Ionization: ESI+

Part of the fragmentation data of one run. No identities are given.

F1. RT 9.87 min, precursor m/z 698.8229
{186.1211, 20}
{247.8289, 30}
{273.1903, 22}
{679.4581, 20}
{695.4979, 21}
{696.1329, 83}
{696.4680, 100}
{696.7079, 23}
{696.8085, 59}
{697.1460, 45}

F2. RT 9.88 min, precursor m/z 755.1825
{99.0800, 8}
{186.1217, 9}
{697.1509, 8}
{735.8426, 8}
{736.1575, 11}
{751.1765, 33}
{751.5096, 31}
{751.8487, 18}
{753.5303, 14}
{755.1794, 100}

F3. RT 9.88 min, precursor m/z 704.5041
{117.0930, 15}
{175.1348, 12}
{445.2760, 8}
{679.4644, 8}
{701.4768, 79}
{701.8120, 100}
{702.1475, 64}
{702.4834, 30}
{702.8151, 18}
{704.4961, 10}

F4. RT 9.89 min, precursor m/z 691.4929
{99.0796, 11}
{108.0918, 6}
{115.0761, 8}
{117.0916, 9}
{687.1284, 10}
{687.4706, 38}
{687.8046, 100}
{688.1393, 76}
{688.4864, 16}
{689.4937, 10}

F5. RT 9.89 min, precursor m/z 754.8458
{137.1049, 7}
{701.4842, 8}
{735.8303, 11}
{736.1743, 7}
{750.5186, 11}
{750.8419, 52}
{751.1760, 50}
{751.5193, 30}
{751.8507, 10}
{754.8451, 100}

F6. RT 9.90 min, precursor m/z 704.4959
{101.0949, 17}
{108.0848, 14}
{117.0886, 13}
{447.2877, 12}
{680.4656, 13}
{701.4730, 72}
{701.8104, 100}
{702.1474, 63}
{702.4807, 34}
{702.8129, 18}

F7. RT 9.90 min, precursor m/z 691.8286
{204.1538, 15}
{302.2110, 16}
{389.2523, 19}
{687.7993, 50}
{688.1398, 100}
{688.4724, 81}
{688.8029, 22}
{688.9723, 23}
{689.4569, 23}
{689.5084, 17}

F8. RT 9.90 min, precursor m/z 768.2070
{108.0858, 11}
{764.5127, 43}
{764.8501, 100}
{765.1857, 68}
{765.5194, 69}
{765.8526, 46}
{766.1801, 13}
{766.2633, 13}
{766.5765, 14}
{768.2040, 25}

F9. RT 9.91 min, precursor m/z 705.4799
{108.0876, 12}
{117.0899, 13}
{175.1355, 18}
{215.1476, 13}
{701.8123, 45}
{702.1423, 17}
{702.4715, 26}
{702.8155, 14}
{703.4900, 11}
{705.4794, 100}

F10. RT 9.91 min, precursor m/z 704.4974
{186.1246, 24}
{331.2202, 26}
{447.2923, 25}
{505.3363, 23}
{701.4758, 100}
{701.8146, 80}
{702.1477, 58}
{702.4905, 51}
{702.8148, 25}
{704.4993, 39}

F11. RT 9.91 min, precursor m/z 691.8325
{87.0440, 19}
{101.0970, 20}
{117.0926, 21}
{175.1309, 26}
{674.7000, 20}
{687.8060, 29}
{688.1350, 100}
{688.4775, 47}
{688.9874, 24}
{689.4674, 30}

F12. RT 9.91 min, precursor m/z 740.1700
{687.1375, 16}
{720.8269, 12}
{735.8376, 14}
{736.1675, 61}
{736.5041, 100}
{736.8386, 47}
{737.1732, 13}
{737.5013, 13}
{738.5116, 11}
{740.1707, 35}
